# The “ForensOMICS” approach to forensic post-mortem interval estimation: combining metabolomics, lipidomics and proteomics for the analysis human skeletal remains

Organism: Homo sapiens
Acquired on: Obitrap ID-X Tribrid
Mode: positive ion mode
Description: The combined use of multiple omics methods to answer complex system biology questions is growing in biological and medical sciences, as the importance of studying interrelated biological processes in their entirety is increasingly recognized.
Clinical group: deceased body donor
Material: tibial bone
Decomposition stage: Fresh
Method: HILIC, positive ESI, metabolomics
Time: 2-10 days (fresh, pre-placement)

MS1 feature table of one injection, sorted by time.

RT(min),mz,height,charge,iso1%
4.67,511.8273,7.4e4,-,-
4.67,134.1170,7.1e4,-,-
4.67,141.1017,6.6e4,-,-
4.67,760.4614,6.5e4,-,-
4.68,284.1595,9.0e4,-,-
4.69,199.0706,3.5e5,-,-
4.69,254.0528,1.5e5,-,-
4.69,170.0918,1.3e5,-,-
4.69,159.0758,1.3e5,-,-
4.69,307.1368,9.3e4,-,-
4.69,456.1845,6.1e4,-,-
4.70,365.1427,9.3e4,-,-
4.71,377.1428,2.6e5,1,19
4.71,171.0758,7.9e4,-,-
4.72,355.1604,3.0e5,1,18
4.73,378.1744,8.6e4,-,-
4.74,211.1182,1.0e5,-,-
4.74,292.1260,7.9e4,-,-
4.74,379.1605,7.8e4,-,-
4.75,339.1655,1.3e5,-,-
4.75,363.1650,1.3e5,-,-
4.75,468.3072,1.3e5,1,37
4.75,300.1544,1.1e5,-,-
4.75,356.1920,9.7e4,-,-
4.75,201.1339,9.2e4,-,-
4.75,371.1921,7.7e4,-,-
4.75,309.0950,7.7e4,-,-
4.76,287.2320,2.8e5,1,15
4.76,492.2442,2.2e5,1,28
4.76,226.1179,1.9e5,-,-
4.76,316.1969,1.1e5,-,-
4.76,329.1921,9.5e4,-,-
4.77,271.1392,2.4e5,1,13
4.78,183.0758,1.7e5,-,-
4.78,130.0970,2.5e5,-,-
4.78,184.1689,7.9e4,-,-
4.80,226.0678,9.1e4,-,-
4.80,636.4442,7.9e4,-,-
4.80,119.0599,6.8e4,-,-
4.80,508.9929,6.1e4,-,-
4.82,611.3865,8.0e4,3,71
4.83,183.1121,7.0e4,-,-
4.84,128.0841,3.0e5,-,-
4.84,594.4434,2.5e5,-,-
4.84,777.5421,2.4e5,1,48
4.84,643.4041,2.3e5,-,-
4.84,312.1543,2.1e5,1,27
4.84,533.7163,2.0e5,-,-
4.84,799.5548,1.9e5,2,101
4.84,687.9320,1.8e5,-,-
4.84,577.7421,1.7e5,-,-
4.84,668.4802,1.7e5,-,-
4.84,311.1702,1.7e5,-,-
4.84,814.5737,1.7e5,-,-
4.84,592.4180,1.4e5,-,-
4.84,192.1124,1.4e5,-,-
4.84,442.2287,1.4e5,1,34
4.84,577.3650,1.4e5,2,75
4.84,567.3598,1.4e5,-,-
4.84,682.9971,1.3e5,-,-
4.84,128.0857,1.3e5,-,-
4.84,582.0353,1.2e5,-,-
4.84,245.1599,1.1e5,-,-
4.84,468.2440,1.1e5,-,-
4.84,656.5288,9.5e4,-,-
4.84,536.4017,9.3e4,-,-
4.84,690.9943,8.3e4,-,-
4.84,105.0654,8.3e4,-,-
4.84,496.4197,8.3e4,-,-
4.84,170.0805,8.0e4,-,-
4.84,863.5340,7.9e4,-,-
4.84,523.6683,7.6e4,-,-
4.84,125.0704,7.5e4,-,-
4.84,646.9682,7.3e4,-,-
4.84,145.1330,7.3e4,-,-
4.84,625.7266,6.9e4,-,-
4.84,305.1561,6.8e4,-,-
4.84,598.0838,6.7e4,-,-
4.84,187.1433,6.7e4,-,-
4.84,793.0619,6.4e4,-,-
4.84,556.4401,6.0e4,-,-
4.84,367.1971,6.0e4,-,-
4.87,129.0783,8.0e4,-,-
4.87,111.0548,7.9e4,-,-
4.90,199.1070,2.0e5,-,-
4.90,245.1851,9.1e4,-,-
4.90,153.1129,9.1e4,-,-
4.90,241.1287,9.0e4,-,-
4.90,668.9819,8.1e4,-,-
4.90,567.6942,8.0e4,-,-
4.90,178.1431,6.2e4,-,-
4.93,228.0971,2.9e5,-,-
4.93,171.1234,2.7e5,-,-
4.93,212.1022,2.1e5,-,-
4.93,256.1282,8.0e4,-,-
4.94,126.0545,3.8e5,-,-
4.94,252.0946,2.7e5,-,-
4.94,279.1693,1.6e5,-,-
4.94,245.1236,1.2e5,-,-
4.94,330.1648,1.0e5,-,-
4.94,174.1231,8.1e4,-,-
4.94,230.1127,7.6e4,-,-
4.94,139.0861,6.5e4,-,-
4.94,185.0914,6.3e4,-,-
4.95,351.1631,2.8e5,-,-
4.95,136.0864,1.2e5,-,-
4.95,206.0450,1.1e5,-,-
4.95,187.1070,9.7e4,-,-
4.95,200.1023,9.2e4,-,-
4.95,721.5045,8.6e4,1,60
4.95,313.1495,7.6e4,-,-
4.95,385.1713,7.0e4,-,-
4.95,330.1760,6.4e4,-,-
4.96,131.0810,1.1e5,-,-
4.96,352.1584,8.9e4,-,-
4.97,482.2598,6.1e4,-,-
4.98,173.4599,1.2e5,-,-
5.00,115.0861,7.4e4,-,-
5.02,270.1439,2.7e5,1,12
5.02,297.1547,1.9e5,-,-
5.02,143.1173,1.9e5,-,-
5.02,319.1365,1.2e5,-,-
5.02,141.1017,1.1e5,-,-
5.02,355.2081,9.8e4,-,-
5.02,206.0917,8.9e4,-,-
5.02,565.3590,7.2e4,-,-
5.02,275.0475,6.8e4,-,-
5.02,342.2124,6.0e4,-,-
5.04,173.4618,1.3e5,-,-
5.05,285.1547,9.5e4,-,-
5.05,292.1258,9.2e4,-,-
5.05,110.0708,6.7e4,-,-
5.05,328.1965,6.1e4,-,-
5.06,307.1369,1.0e5,-,-
5.06,400.2182,9.4e4,-,-
5.06,422.2004,7.5e4,-,-
5.07,427.2290,1.4e5,1,31
5.07,449.2111,1.2e5,-,-
5.08,478.1896,2.6e5,1,23
5.08,456.2079,1.7e5,1,26
5.08,475.2177,6.9e4,-,-
5.09,514.2256,1.7e5,1,30
5.11,363.1633,7.0e4,-,-
5.12,295.0652,3.5e5,1,15
5.12,173.4593,1.0e5,-,-
5.12,175.0010,9.3e4,-,-
5.12,273.0833,7.7e4,-,-
5.13,138.0422,3.7e5,-,-
5.13,267.1441,1.5e5,-,-
5.13,162.0755,1.4e5,-,-
5.13,181.0090,1.4e5,-,-
5.13,341.1810,1.3e5,-,-
5.13,325.1495,1.0e5,-,-
5.13,317.0470,7.8e4,-,-
5.13,283.1391,7.8e4,-,-
5.13,622.4392,7.4e4,-,-
5.13,136.5938,6.3e4,-,-
5.14,250.1038,1.1e5,-,-
5.15,137.0490,2.0e5,-,-
5.15,137.0527,8.0e4,-,-
5.16,173.4623,1.0e5,-,-
5.17,272.0855,7.9e4,-,-
5.18,117.1380,6.9e4,-,-
5.18,567.6939,6.6e4,-,-
5.18,393.2090,6.4e4,-,-
5.19,115.0626,3.8e5,-,-
5.19,254.1126,9.0e4,-,-
5.19,289.0459,7.7e4,-,-
5.19,354.1792,7.3e4,-,-
5.19,249.1061,6.1e4,-,-
5.20,174.1230,2.9e5,-,-
5.20,581.7013,1.3e5,-,-
5.20,753.9709,1.3e5,-,-
5.20,593.0866,1.2e5,-,-
5.20,841.5213,6.8e4,-,-
5.20,480.4247,6.3e4,-,-
5.21,113.7235,6.7e4,-,-
5.22,271.1391,2.7e5,1,12
5.22,626.0610,6.1e4,-,-
5.22,112.0501,6.1e4,-,-
5.23,253.1286,1.1e5,-,-
5.23,151.1435,1.1e5,-,-
5.25,293.1210,3.9e5,1,13
5.25,384.1985,1.3e5,-,-
5.25,344.1921,6.7e4,-,-
5.26,309.0949,6.0e4,-,-
5.27,572.4303,1.8e5,-,-
5.27,608.3832,1.7e5,-,-
5.27,731.4565,1.7e5,2,59
5.27,513.8872,1.5e5,-,-
5.27,709.9449,1.4e5,-,-
5.27,712.5063,1.3e5,-,-
5.27,522.9995,1.3e5,-,-
5.27,173.4626,1.2e5,-,-
5.27,445.2872,1.1e5,-,-
5.27,136.0501,9.8e4,-,-
5.27,366.1745,9.1e4,-,-
5.27,533.3391,8.9e4,-,-
5.27,583.0737,8.4e4,-,-
5.27,267.0579,8.1e4,-,-
5.27,536.4018,7.4e4,-,-
5.27,141.1017,6.2e4,-,-
5.28,126.0545,3.6e5,-,-
5.28,682.4955,3.0e5,-,-
5.28,616.4566,2.8e5,-,-
5.28,814.0723,2.5e5,-,-
5.28,770.5477,2.3e5,-,-
5.28,548.3915,2.3e5,-,-
5.28,777.5419,2.2e5,2,79
5.28,904.6901,2.1e5,1,45
5.28,799.5550,2.0e5,1,35
5.28,775.4824,1.9e5,2,56
5.28,948.7163,1.7e5,-,-
5.28,860.6640,1.7e5,-,-
5.28,992.7422,1.6e5,-,-
5.28,162.0755,1.6e5,-,-
5.28,772.6121,1.6e5,-,-
5.28,668.4802,1.5e5,-,-
5.28,879.6093,1.4e5,1,54
5.28,734.5199,1.4e5,-,-
5.28,599.3778,1.4e5,2,50
5.28,652.4097,1.3e5,1,46
5.28,728.5861,1.3e5,-,-
5.28,508.6586,1.2e5,-,-
5.28,577.3648,1.2e5,-,-
5.28,478.9738,1.1e5,3,76
5.28,876.6587,1.1e5,1,61
5.28,621.8927,1.1e5,-,-
5.28,139.0861,1.1e5,-,-
5.28,832.6329,1.0e5,-,-
5.28,438.3781,1.0e5,-,-
5.28,226.0791,1.0e5,-,-
5.28,390.1744,9.4e4,-,-
5.28,843.5803,8.8e4,1,45
5.28,389.2569,8.8e4,-,-
5.28,901.6225,8.5e4,2,140
5.28,467.2999,8.4e4,2,40
5.28,184.1074,8.4e4,-,-
5.28,570.4557,8.2e4,-,-
5.28,622.1029,8.0e4,-,-
5.28,596.3760,8.0e4,-,-
5.28,521.3339,8.0e4,-,-
5.28,858.5992,7.9e4,-,-
5.28,568.7328,7.7e4,-,-
5.28,754.4727,7.5e4,-,-
5.28,568.4766,7.5e4,-,-
5.28,538.3440,7.4e4,-,-
5.28,512.4141,7.2e4,-,-
5.28,865.5938,7.2e4,-,-
5.28,688.4323,6.9e4,-,-
5.28,343.9930,6.6e4,-,-
5.28,368.1924,6.5e4,-,-
5.28,555.8535,6.4e4,-,-
5.29,419.1531,1.1e5,-,-
5.29,582.0352,8.6e4,-,-
5.29,197.0914,8.4e4,-,-
5.29,236.0998,7.9e4,-,-
5.29,749.0361,7.9e4,-,-
5.29,819.5085,7.5e4,1,57
5.29,349.1826,6.2e4,-,-
5.30,289.0397,9.4e4,-,-
5.30,127.0861,9.1e4,-,-
5.31,214.1179,1.8e5,-,-
5.32,397.1709,9.6e4,-,-
5.32,740.4617,6.3e4,-,-
5.34,182.1281,1.1e5,-,-
5.34,286.1863,8.2e4,-,-
5.34,110.0596,7.9e4,-,-
5.34,721.5046,6.3e4,-,-
5.35,121.0641,9.1e4,-,-
5.35,597.7489,6.0e4,3,122
5.36,247.1432,1.2e5,-,-
5.37,505.8899,2.1e5,-,-
5.37,337.1472,1.9e5,-,-
5.37,315.1652,9.8e4,-,-
5.37,128.0813,9.3e4,-,-
5.37,252.0948,8.1e4,-,-
5.37,251.1845,6.3e4,-,-
5.37,427.2292,6.0e4,-,-
5.38,583.4085,6.3e4,-,-
5.39,201.1339,1.0e5,-,-
5.39,171.0758,7.6e4,-,-
5.39,400.1585,7.1e4,-,-
5.39,105.1133,6.9e4,-,-
5.40,814.5736,1.9e5,-,-
5.40,226.1178,1.0e5,-,-
5.40,323.1315,8.7e4,-,-
5.41,298.1387,1.1e5,-,-
5.41,596.7105,6.9e4,-,-
5.41,367.2684,6.6e4,-,-
5.42,105.1035,3.4e5,-,-
5.42,920.6850,1.2e5,-,-
5.42,993.7446,1.1e5,-,-
5.42,104.4082,1.1e5,-,-
5.42,378.1763,8.1e4,-,-
5.42,103.8080,2.6e5,-,-
5.42,104.4064,2.4e5,-,-
5.42,820.0114,8.8e4,-,-
5.43,104.1193,2.9e5,-,-
5.44,105.1035,3.9e5,-,-
5.44,104.0931,2.0e5,-,-
5.44,453.7844,1.3e5,-,-
5.44,187.1257,9.0e4,-,-
5.45,268.1030,3.8e5,-,-
5.45,104.1166,1.8e5,-,-
5.45,103.8062,8.6e4,-,-
5.46,207.2060,2.0e5,-,-
5.48,105.1131,3.1e5,-,-
5.48,524.3728,9.7e4,-,-
5.48,325.1495,9.6e4,-,-
5.49,448.2159,1.0e5,-,-
5.49,299.1340,8.1e4,-,-
5.50,563.4017,1.7e5,-,-
5.50,426.2343,1.3e5,-,-
5.51,364.1584,3.0e5,-,-
5.51,553.7231,1.9e5,-,-
5.51,342.1763,1.6e5,-,-
5.51,482.4041,1.6e5,-,-
5.51,621.7686,1.2e5,-,-
5.51,489.3136,1.2e5,-,-
5.51,492.3752,1.2e5,-,-
5.51,744.5812,1.1e5,-,-
5.51,452.3938,1.0e5,-,-
5.51,338.1426,9.5e4,-,-
5.51,497.2345,8.5e4,-,-
5.51,512.4140,8.2e4,-,-
5.53,105.1035,2.3e5,-,-
5.53,836.5872,1.1e5,-,-
5.54,146.0806,1.3e5,-,-
5.54,308.1206,9.3e4,-,-
5.54,596.5082,9.2e4,-,-
5.54,419.3149,6.8e4,-,-
5.55,843.5810,1.2e5,-,-
5.55,568.3991,1.1e5,-,-
5.55,182.0530,6.2e4,-,-
5.56,624.4542,1.5e5,-,-
5.56,876.6586,1.1e5,1,51
5.56,865.5938,8.2e4,-,-
5.57,110.0708,2.5e5,-,-
5.57,217.0812,1.2e5,-,-
5.57,923.6363,1.2e5,-,-
5.57,684.5602,1.2e5,-,-
5.57,367.1972,1.1e5,-,-
5.57,171.1234,7.5e4,-,-
5.57,239.0630,6.3e4,-,-
5.58,270.1075,8.8e4,-,-
5.60,309.1160,1.6e5,-,-
5.61,194.1169,1.9e5,-,-
5.61,226.1178,9.3e4,-,-
5.61,124.0752,8.3e4,-,-
5.61,199.0706,7.7e4,-,-
5.65,214.1179,1.4e5,-,-
5.65,533.7163,1.3e5,-,-
5.65,524.7072,9.3e4,-,-
5.65,394.1712,6.5e4,-,-
5.66,238.0790,1.8e5,-,-
5.67,173.4600,2.7e5,-,-
5.67,549.0609,1.0e5,-,-
5.67,413.2137,8.4e4,-,-
5.71,821.5680,1.4e5,2,101
5.71,526.4298,1.0e5,-,-
5.71,196.1438,7.7e4,-,-
5.71,349.1826,6.2e4,-,-
5.72,557.4114,3.8e5,2,59
5.72,734.0177,3.1e5,2,51
5.72,390.1744,2.8e5,1,14
5.72,792.5606,2.3e5,-,-
5.72,572.4306,2.1e5,-,-
5.72,283.1741,2.1e5,-,-
5.72,548.7263,1.9e5,-,-
5.72,577.7422,1.9e5,-,-
5.72,304.2989,1.7e5,1,22
5.72,800.0564,1.7e5,-,-
5.72,778.5451,1.6e5,-,-
5.72,879.6091,1.3e5,2,127
5.72,721.5046,1.2e5,-,-
5.72,491.8746,1.2e5,-,-
5.72,128.0814,1.2e5,-,-
5.72,426.2454,1.1e5,-,-
5.72,749.0358,1.1e5,-,-
5.72,539.0481,1.1e5,-,-
5.72,844.0821,1.1e5,-,-
5.72,622.4390,1.0e5,-,-
5.72,413.2501,1.0e5,-,-
5.72,905.6936,1.0e5,-,-
5.72,565.3593,9.6e4,-,-
5.72,817.6416,9.5e4,-,-
5.72,534.3866,9.2e4,-,-
5.72,554.0576,8.9e4,-,-
5.72,396.1871,8.9e4,-,-
5.72,438.3780,8.9e4,1,36
5.72,241.2028,8.5e4,-,-
5.72,341.1812,8.3e4,-,-
5.72,612.7589,8.2e4,-,-
5.72,188.0911,7.3e4,-,-
5.72,540.4452,7.2e4,-,-
5.72,773.6153,7.1e4,-,-
5.72,506.3915,7.1e4,-,-
5.72,682.3176,7.0e4,-,-
5.72,404.1898,6.8e4,-,-
